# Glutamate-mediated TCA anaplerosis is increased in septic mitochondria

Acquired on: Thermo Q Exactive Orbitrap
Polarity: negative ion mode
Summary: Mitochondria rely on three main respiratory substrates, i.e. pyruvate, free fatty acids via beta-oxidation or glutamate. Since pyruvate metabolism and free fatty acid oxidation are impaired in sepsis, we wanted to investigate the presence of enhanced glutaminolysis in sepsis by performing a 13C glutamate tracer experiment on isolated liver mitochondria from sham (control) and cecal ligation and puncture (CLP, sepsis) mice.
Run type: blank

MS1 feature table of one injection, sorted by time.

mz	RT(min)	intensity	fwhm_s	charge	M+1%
323.169	31.15	3.3e5	7	-	-
403.319	31.16	2.0e5	11	-	-
213.075	31.16	1.6e5	13	-	-
269.261	31.19	7.9e5	8	1	19
425.259	31.19	4.1e5	5	1	20
433.334	31.19	1.5e5	12	-	-
450.356	31.19	1.3e5	24	-	-
428.351	31.20	6.2e5	7	1	26
404.306	31.21	1.2e5	6	-	-
368.329	31.22	5.2e5	8	1	26
213.187	31.23	2.8e6	7	1	13
367.232	31.23	5.0e5	15	1	24
465.408	31.23	1.7e5	10	-	-
284.224	31.23	1.5e5	8	-	-
205.160	31.24	2.7e6	66	-	-
220.147	31.25	4.9e5	7	1	17
517.379	31.25	1.8e5	29	-	-
482.362	31.25	1.5e5	5	-	-
407.329	31.26	2.0e5	8	-	-
621.522	31.26	1.5e5	21	-	-
422.340	31.27	1.9e5	7	-	-
527.464	31.27	1.8e5	19	-	-
417.212	31.28	4.5e5	16	1	30
301.167	31.28	3.6e5	6	-	-
487.413	31.28	1.5e5	9	-	-
361.188	31.28	1.5e5	5	-	-
316.148	31.29	3.3e5	10	1	23
469.286	31.29	1.9e5	5	-	-
346.287	31.30	4.9e5	3	-	-
393.296	31.31	2.4e5	12	-	-
295.229	31.32	6.5e5	7	1	19
541.424	31.32	2.9e5	26	-	-
346.251	31.32	2.9e5	5	-	-
415.355	31.33	2.3e6	8	1	24
346.287	31.33	6.6e5	7	-	-
418.338	31.33	2.2e5	9	-	-
257.224	31.33	1.9e5	7	-	-
391.310	31.33	1.7e5	6	-	-
225.198	31.34	8.3e5	24	1	15
407.312	31.35	1.5e5	17	-	-
